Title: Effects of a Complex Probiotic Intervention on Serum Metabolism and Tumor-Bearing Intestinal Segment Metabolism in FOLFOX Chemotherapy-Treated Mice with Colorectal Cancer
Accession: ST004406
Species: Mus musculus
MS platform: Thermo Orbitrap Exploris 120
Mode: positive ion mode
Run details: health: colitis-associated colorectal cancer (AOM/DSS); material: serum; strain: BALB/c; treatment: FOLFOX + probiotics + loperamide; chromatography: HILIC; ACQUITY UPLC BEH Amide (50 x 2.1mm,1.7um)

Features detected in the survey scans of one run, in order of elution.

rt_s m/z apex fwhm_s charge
233 360.076 1.2e5 4 -
233 220.020 1.1e5 6 -
233 402.099 1.0e5 15 -
233 411.084 1.0e5 4 -
233 389.055 1.0e5 3 -
233 96.056 1.0e5 20 -
233 706.880 9.8e4 3 -
233 367.074 9.7e4 3 -
233 153.071 8.4e4 4 -
233 176.116 7.8e4 16 -
233 251.112 7.3e4 5 -
233 157.061 7.1e4 33 -
234 276.144 3.6e6 3 -
234 203.139 1.7e6 11 1
234 225.121 3.4e5 10 -
234 288.167 2.3e5 3 -
234 134.081 1.9e5 5 -
234 309.129 1.6e5 5 1
234 138.974 1.3e5 7 -
234 241.095 9.1e4 7 -
234 331.111 7.0e4 3 -
235 218.125 1.4e5 3 -
235 290.135 8.3e4 6 -
235 156.102 1.1e6 4 -
235 334.186 3.8e5 3 -
235 265.117 7.4e4 18 -
236 311.124 9.8e4 3 -
237 184.073 1.4e6 3 -
237 256.095 1.4e6 5 1
237 278.077 8.9e5 3 1
237 280.035 6.7e5 3 -
237 266.160 3.7e5 4 -
237 294.051 3.6e5 3 -
237 206.055 3.3e5 3 -
237 220.118 2.1e5 3 -
237 296.087 1.4e5 3 -
237 429.211 8.4e4 18 -
238 260.172 1.5e5 6 -
239 306.155 1.2e6 3 -
239 219.098 6.5e5 5 -
239 162.076 3.9e5 6 -
239 202.071 9.0e4 6 -
239 241.155 7.7e4 15 -
239 205.118 1.0e5 3 -
239 144.928 9.7e4 13 -
240 263.112 1.4e5 3 -
240 121.069 1.3e5 5 -
240 242.127 7.5e4 3 -
241 213.124 1.1e6 6 1
241 245.113 6.0e5 3 -
241 308.091 4.8e5 3 -
241 314.124 1.7e5 5 -
241 197.140 1.2e5 18 -
241 212.103 7.6e4 3 -
242 246.145 9.1e5 3 -
242 286.140 4.6e5 4 1
242 248.113 7.2e4 6 -
243 207.098 1.3e5 6 -
243 137.108 1.1e5 21 -
243 107.967 9.8e4 19 -
244 227.114 9.2e5 4 1
244 249.096 1.6e5 3 -
244 232.129 1.1e5 2 -
244 301.141 1.1e5 18 -
244 446.179 1.8e5 3 -
244 266.173 1.1e5 18 -
244 210.088 9.0e4 3 -
244 245.125 7.2e4 3 -
245 156.077 2.8e6 17 1
245 229.119 2.7e6 4 1
245 122.081 6.5e5 16 -
245 133.097 3.2e5 19 -
245 189.160 3.2e5 38 -
245 250.178 1.6e5 18 -
245 275.135 1.5e5 4 -
245 281.049 1.4e5 17 -
245 203.150 1.2e5 19 -
245 255.145 1.1e5 3 -
246 110.071 2.2e5 17 -
246 227.064 7.3e4 5 -
247 205.082 3.0e6 5 1
247 242.079 4.8e5 6 -
247 295.096 3.9e5 5 -
247 249.108 3.7e5 10 -
247 188.055 3.1e5 5 -
247 231.098 2.6e5 6 -
248 142.939 6.6e5 5 -
248 144.982 6.4e5 54 -
248 133.061 5.4e5 6 -
248 332.157 5.4e5 3 -
248 134.045 4.2e5 6 -
248 114.055 2.7e5 33 -
248 191.066 1.9e5 5 -
248 158.913 1.6e5 5 -
248 220.916 1.4e5 3 -
248 88.039 1.2e5 7 -
248 256.094 1.1e5 6 -
248 218.975 9.1e4 3 -
248 116.034 6.7e4 7 -
248 128.071 2.2e6 22 1
248 310.176 1.1e6 5 1
248 144.066 3.9e5 36 -
248 247.129 2.8e5 9 -
248 215.082 1.4e5 9 -
248 240.906 1.0e5 3 -
248 363.105 6.9e4 3 -
248 212.165 6.8e4 102 -
249 226.084 1.3e6 5 -
249 262.888 5.7e5 5 -
249 382.837 3.4e5 5 -
249 293.098 3.2e5 4 1
249 278.862 3.0e5 5 -
249 288.253 2.5e5 5 1
249 185.071 7.5e4 64 -
250 235.093 1.3e6 4 1
250 84.044 1.2e6 7 -
250 262.103 4.3e5 3 -
250 213.066 2.7e5 46 1
250 298.101 2.7e5 5 -
250 166.053 2.7e5 8 -
250 164.046 2.3e5 6 -
250 309.129 2.3e5 5 1
250 202.071 2.3e5 5 -
250 259.093 1.7e5 4 -
250 284.870 1.5e5 5 -
250 148.074 1.1e5 8 -
250 213.087 1.1e5 3 -
250 175.072 9.8e4 9 -
250 244.191 9.7e4 97 -
250 142.061 9.2e4 15 -
250 155.046 8.9e4 32 -
250 496.340 7.9e4 8 -
250 404.819 7.6e4 4 -
250 217.082 7.0e4 4 -
251 305.146 8.2e5 3 1
251 365.174 2.4e5 8 1
251 164.921 1.6e5 9 -
251 156.087 1.6e5 20 -
251 337.143 1.6e5 114 1
251 150.058 1.5e5 13 -
251 166.086 1.4e5 66 -
251 300.844 1.1e5 5 -
251 182.081 1.0e5 45 -
251 285.119 1.0e5 9 -
251 163.050 8.7e4 34 -
251 271.129 1.3e5 14 -
251 180.895 1.1e5 17 -
252 203.139 5.5e5 10 1
252 232.141 3.1e5 6 -
252 174.135 2.0e5 9 -
252 168.077 1.6e5 48 -
252 174.099 1.3e5 12 -
252 259.140 8.1e4 8 -
253 351.159 2.7e5 9 1
253 204.134 1.4e5 12 -
254 180.088 3.1e5 4 -
254 233.113 3.1e5 4 -
254 173.021 3.1e5 10 -
254 216.985 1.2e5 10 -
254 216.087 9.5e4 2 -
254 229.155 9.4e4 12 -
254 195.003 7.5e4 8 -
254 182.058 7.1e4 3 -
254 214.059 6.7e4 15 -
255 327.080 5.8e5 3 -
255 305.098 4.3e5 2 -
255 186.099 1.4e5 11 -
255 98.984 1.2e5 8 -
255 256.129 7.0e4 37 -
255 212.043 2.2e5 3 -
255 143.082 9.4e4 49 -
256 226.119 8.3e4 30 -
257 122.081 7.5e5 12 -
257 266.160 6.4e5 5 1
257 304.162 8.2e4 3 -
258 407.229 9.2e4 20 -
259 597.786 3.2e5 6 2
259 110.071 1.1e6 8 -
259 140.093 5.5e5 19 1
259 128.954 7.2e4 30 -
260 551.239 1.6e5 5 1
261 289.126 9.0e4 18 -
261 469.107 8.0e4 5 -
262 263.160 1.4e5 27 -
263 198.135 1.3e5 5 -
263 158.104 9.9e4 17 -
263 269.115 1.3e5 6 -
263 537.223 1.0e5 5 -
264 156.949 7.6e4 26 -
265 277.103 1.5e5 6 -
266 255.134 5.5e5 11 1
266 404.175 5.1e5 6 1
267 225.124 1.5e6 8 1
267 712.831 5.3e5 4 2
267 662.308 3.9e5 4 2
267 239.139 1.9e5 11 1
267 332.193 1.0e5 8 -
267 108.056 9.9e4 43 -
267 723.822 7.6e4 4 2
268 337.172 1.5e6 10 1
